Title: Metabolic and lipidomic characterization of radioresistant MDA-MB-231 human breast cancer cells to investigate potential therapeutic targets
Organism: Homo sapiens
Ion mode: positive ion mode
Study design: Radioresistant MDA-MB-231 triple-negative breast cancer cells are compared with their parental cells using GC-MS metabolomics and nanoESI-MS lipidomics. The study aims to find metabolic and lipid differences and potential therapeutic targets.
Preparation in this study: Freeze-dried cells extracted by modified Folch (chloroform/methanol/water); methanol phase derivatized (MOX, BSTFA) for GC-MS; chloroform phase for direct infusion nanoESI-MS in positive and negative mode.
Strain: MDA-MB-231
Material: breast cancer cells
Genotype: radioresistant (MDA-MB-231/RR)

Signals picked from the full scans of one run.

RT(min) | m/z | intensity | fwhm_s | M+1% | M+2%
0.71 | 614.2 | 2.2e4 | 3 | - | -
0.71 | 821.2 | 2.0e4 | 2 | - | -
0.71 | 581.0 | 1.9e4 | 3 | - | -
0.71 | 684.0 | 2.5e4 | 3 | - | -
0.71 | 809.4 | 2.1e4 | 9 | - | -
0.71 | 814.5 | 2.1e4 | 4 | - | -
0.71 | 815.7 | 2.1e4 | 1 | - | -
0.71 | 613.9 | 1.7e4 | 6 | - | -
0.71 | 670.8 | 1.7e4 | 2 | - | -
0.71 | 816.6 | 3.1e4 | 4 | - | -
0.71 | 563.2 | 2.6e4 | 4 | - | -
0.71 | 774.7 | 2.6e4 | 4 | - | -
0.71 | 627.0 | 2.6e4 | 9 | - | -
0.71 | 826.1 | 2.4e4 | 11 | 77 | -
0.71 | 1036.5 | 2.3e4 | 13 | - | -
0.71 | 607.3 | 2.2e4 | 5 | - | -
0.71 | 794.3 | 2.2e4 | 4 | - | -
0.71 | 686.8 | 1.7e4 | 4 | - | -
0.71 | 827.7 | 1.7e4 | 2 | - | -
0.71 | 847.3 | 1.7e4 | 2 | - | -
0.71 | 789.6 | 2.8e4 | 9 | - | -
0.71 | 833.9 | 2.8e4 | 2 | - | -
0.71 | 687.3 | 2.2e4 | 11 | - | -
0.71 | 806.5 | 1.9e4 | 9 | - | -
0.71 | 1169.2 | 1.9e4 | 8 | - | -
0.71 | 1073.4 | 1.8e4 | 3 | - | -
0.71 | 643.2 | 1.7e4 | 2 | - | -
0.71 | 658.9 | 1.7e4 | 1 | - | -
0.71 | 1058.5 | 1.6e4 | 2 | - | -
0.71 | 564.3 | 1.6e4 | 2 | - | -
0.71 | 704.6 | 2.4e4 | 8 | - | -
0.71 | 721.4 | 2.4e4 | 8 | - | -
0.71 | 1034.0 | 2.2e4 | 5 | - | -
0.71 | 1008.5 | 2.1e4 | 8 | - | -
0.71 | 828.4 | 1.9e4 | 1 | - | -
0.71 | 719.7 | 1.8e4 | 4 | - | -
0.72 | 758.6 | 3.4e4 | 6 | - | -
0.72 | 608.1 | 2.8e4 | 6 | - | -
0.72 | 642.1 | 2.0e4 | 2 | - | -
0.72 | 1044.4 | 1.9e4 | 6 | - | -
0.72 | 815.3 | 3.1e4 | 5 | - | -
0.72 | 895.0 | 2.5e4 | 1 | - | -
0.72 | 613.3 | 2.4e4 | 3 | - | -
0.72 | 772.7 | 2.3e4 | 7 | 75 | -
0.72 | 685.6 | 2.3e4 | 3 | - | -
0.72 | 809.8 | 2.0e4 | 6 | - | -
0.72 | 1071.6 | 1.9e4 | 1 | - | -
0.72 | 744.5 | 1.9e4 | 3 | - | -
0.72 | 836.2 | 1.8e4 | 7 | - | -
0.72 | 671.3 | 1.7e4 | 4 | - | -
0.72 | 921.7 | 1.7e4 | 2 | - | -
0.72 | 762.5 | 3.1e4 | 3 | - | -
0.72 | 703.4 | 3.0e4 | 7 | - | -
0.72 | 832.3 | 2.7e4 | 18 | - | -
0.72 | 702.6 | 2.2e4 | 4 | - | -
0.72 | 897.2 | 2.1e4 | 5 | - | -
0.72 | 615.9 | 2.1e4 | 10 | - | -
0.72 | 1032.0 | 2.0e4 | 3 | - | -
0.72 | 792.9 | 1.9e4 | 3 | - | -
0.72 | 1071.4 | 1.7e4 | 2 | - | -
0.72 | 1055.7 | 1.7e4 | 4 | - | -
0.72 | 508.6 | 2.4e4 | 3 | - | -
0.72 | 776.3 | 2.2e4 | 5 | - | -
0.72 | 706.5 | 2.1e4 | 12 | - | -
0.72 | 600.1 | 1.7e4 | 1 | - | -
0.72 | 922.0 | 1.7e4 | 1 | - | -
0.73 | 609.6 | 3.3e4 | 11 | - | -
0.73 | 817.5 | 2.9e4 | 2 | - | -
0.73 | 612.8 | 2.6e4 | 10 | - | -
0.73 | 615.9 | 2.1e4 | 8 | - | -
0.73 | 705.4 | 1.8e4 | 4 | - | -
0.73 | 833.0 | 3.1e4 | 5 | - | -
0.73 | 985.4 | 2.6e4 | 9 | - | -
0.73 | 758.2 | 2.6e4 | 2 | - | -
0.73 | 606.8 | 2.1e4 | 9 | - | -
0.73 | 790.2 | 2.0e4 | 4 | - | -
0.73 | 772.7 | 2.0e4 | 6 | - | -
0.73 | 1070.7 | 1.9e4 | 6 | - | -
0.73 | 617.2 | 1.8e4 | 2 | - | -
0.73 | 579.5 | 1.8e4 | 1 | - | -
0.73 | 598.7 | 1.7e4 | 8 | - | -
0.73 | 593.1 | 3.0e4 | 2 | - | -
0.73 | 746.6 | 2.4e4 | 4 | - | -
0.73 | 617.0 | 2.1e4 | 6 | - | -
0.73 | 703.1 | 2.1e4 | 10 | - | -
0.73 | 596.8 | 2.1e4 | 4 | - | -
0.73 | 1015.2 | 1.8e4 | 2 | - | -
0.73 | 827.3 | 1.7e4 | 2 | - | -
0.73 | 848.4 | 1.6e4 | 4 | - | -
0.73 | 626.9 | 3.2e4 | 3 | - | -
0.73 | 625.0 | 2.8e4 | 6 | - | -
0.73 | 816.7 | 2.6e4 | 1 | - | -
0.73 | 614.4 | 2.4e4 | 8 | - | -
0.73 | 639.3 | 2.0e4 | 14 | - | -
0.73 | 813.2 | 2.0e4 | 4 | - | -
0.73 | 504.5 | 1.8e4 | 4 | - | -
0.73 | 656.7 | 1.7e4 | 4 | - | -
0.73 | 797.5 | 3.0e4 | 2 | - | -
0.73 | 790.3 | 2.2e4 | 4 | - | -
0.73 | 562.8 | 2.1e4 | 5 | - | -
0.73 | 576.0 | 2.0e4 | 4 | - | -
0.73 | 591.6 | 2.0e4 | 2 | - | -
0.73 | 606.0 | 2.0e4 | 2 | - | -
0.73 | 687.7 | 1.8e4 | 8 | - | -
0.73 | 564.3 | 1.8e4 | 6 | - | -
0.73 | 987.3 | 1.7e4 | 2 | - | -
0.73 | 1056.4 | 1.6e4 | 2 | - | -
0.74 | 778.0 | 2.1e4 | 2 | - | -
0.74 | 830.8 | 2.1e4 | 3 | - | -
0.74 | 595.7 | 2.1e4 | 3 | - | -
0.74 | 769.4 | 2.1e4 | 8 | - | -
0.74 | 826.3 | 1.8e4 | 2 | - | -
0.74 | 830.4 | 1.7e4 | 3 | - | -
0.74 | 594.0 | 3.4e4 | 11 | - | -
0.74 | 584.4 | 2.4e4 | 3 | - | -
0.74 | 795.8 | 2.3e4 | 1 | - | -
0.74 | 833.8 | 2.1e4 | 5 | - | -
0.74 | 778.3 | 1.7e4 | 3 | - | -
0.74 | 1155.4 | 1.6e4 | 4 | - | -
0.74 | 609.7 | 3.3e4 | 6 | - | -
0.74 | 1034.8 | 2.3e4 | 5 | - | -
0.74 | 793.3 | 2.3e4 | 3 | - | -
0.74 | 985.7 | 2.2e4 | 4 | - | -
0.74 | 792.2 | 2.1e4 | 14 | - | -
0.74 | 805.5 | 2.1e4 | 3 | - | -
0.74 | 641.8 | 1.9e4 | 3 | - | -
0.74 | 633.0 | 1.8e4 | 5 | - | -
0.74 | 790.5 | 1.7e4 | 1 | - | -
0.74 | 1044.9 | 1.6e4 | 2 | - | -
0.74 | 628.0 | 1.6e4 | 6 | - | -
0.74 | 797.4 | 2.6e4 | 15 | - | -
0.74 | 592.0 | 2.2e4 | 8 | - | -
0.74 | 631.2 | 1.9e4 | 2 | - | -
0.74 | 835.9 | 1.7e4 | 4 | - | -
0.74 | 685.2 | 2.8e4 | 5 | - | -
0.74 | 532.3 | 2.4e4 | 6 | - | -
0.74 | 1013.9 | 2.1e4 | 1 | - | -
0.74 | 806.7 | 1.9e4 | 4 | - | -
0.74 | 984.9 | 1.8e4 | 2 | - | -
0.74 | 809.1 | 1.6e4 | 4 | - | -
0.75 | 720.3 | 3.3e4 | 8 | - | -
0.75 | 768.4 | 2.9e4 | 2 | - | -
0.75 | 578.5 | 2.8e4 | 1 | - | -
0.75 | 583.0 | 2.5e4 | 5 | - | -
0.75 | 810.4 | 2.3e4 | 9 | 79 | -
0.75 | 744.4 | 2.2e4 | 7 | - | -
0.75 | 686.0 | 2.2e4 | 15 | - | -
0.75 | 579.9 | 1.9e4 | 2 | - | -
0.75 | 764.2 | 1.9e4 | 3 | - | -
0.75 | 676.9 | 1.8e4 | 1 | - | -
0.75 | 742.4 | 1.7e4 | 1 | - | -
0.75 | 746.5 | 2.8e4 | 7 | - | -
0.75 | 615.3 | 2.6e4 | 4 | - | -
0.75 | 797.1 | 2.4e4 | 3 | - | -
0.75 | 628.2 | 2.2e4 | 6 | - | -
0.75 | 626.2 | 2.0e4 | 5 | - | -
0.75 | 795.5 | 2.0e4 | 5 | - | -
0.75 | 630.9 | 1.9e4 | 8 | - | -
0.75 | 642.4 | 1.7e4 | 1 | - | -
0.75 | 658.6 | 1.7e4 | 1 | - | -
0.75 | 734.6 | 3.3e4 | 7 | - | -
0.75 | 806.1 | 1.7e4 | 2 | - | -
0.75 | 720.6 | 3.0e4 | 2 | - | -
0.75 | 563.3 | 2.5e4 | 4 | - | -
0.75 | 785.3 | 2.2e4 | 2 | - | -
0.75 | 827.9 | 1.9e4 | 2 | - | -
0.75 | 614.7 | 1.9e4 | 1 | - | -
0.75 | 707.6 | 1.8e4 | 14 | - | -
0.75 | 813.5 | 1.8e4 | 9 | - | -
0.75 | 748.0 | 1.7e4 | 4 | - | -
0.75 | 1039.0 | 1.6e4 | 1 | - | -
0.75 | 817.0 | 3.2e4 | 18 | - | -
0.75 | 798.9 | 2.9e4 | 6 | - | -
0.75 | 833.3 | 2.7e4 | 5 | - | -
0.75 | 831.6 | 2.3e4 | 4 | - | -
0.75 | 1033.0 | 1.9e4 | 2 | - | -
0.75 | 773.2 | 1.7e4 | 8 | - | -
0.75 | 840.9 | 1.6e4 | 7 | - | -
0.76 | 896.4 | 3.0e4 | 4 | - | -
0.76 | 782.5 | 2.9e4 | 5 | 74 | -
0.76 | 832.5 | 2.6e4 | 7 | - | -
0.76 | 776.4 | 2.3e4 | 4 | - | -
0.76 | 1072.2 | 2.2e4 | 6 | - | -
0.76 | 780.2 | 1.9e4 | 2 | - | -
0.76 | 812.7 | 1.8e4 | 1 | - | -
0.76 | 780.5 | 1.8e4 | 13 | - | -
0.76 | 622.5 | 1.8e4 | 5 | - | -
0.76 | 822.9 | 2.9e4 | 2 | - | -
0.76 | 766.3 | 1.7e4 | 4 | 75 | -
0.76 | 1062.0 | 1.7e4 | 1 | - | -
0.76 | 833.9 | 3.2e4 | 4 | 70 | -
0.76 | 1071.3 | 1.8e4 | 4 | - | -
0.76 | 748.6 | 1.7e4 | 1 | - | -
0.76 | 829.0 | 1.7e4 | 4 | - | -
0.76 | 806.2 | 2.0e4 | 4 | - | -
0.76 | 621.2 | 1.8e4 | 1 | - | -
0.76 | 1042.5 | 1.7e4 | 1 | - | -
0.76 | 759.1 | 3.2e4 | 4 | - | -
0.76 | 762.4 | 2.6e4 | 11 | - | -
0.76 | 777.2 | 2.3e4 | 10 | - | -
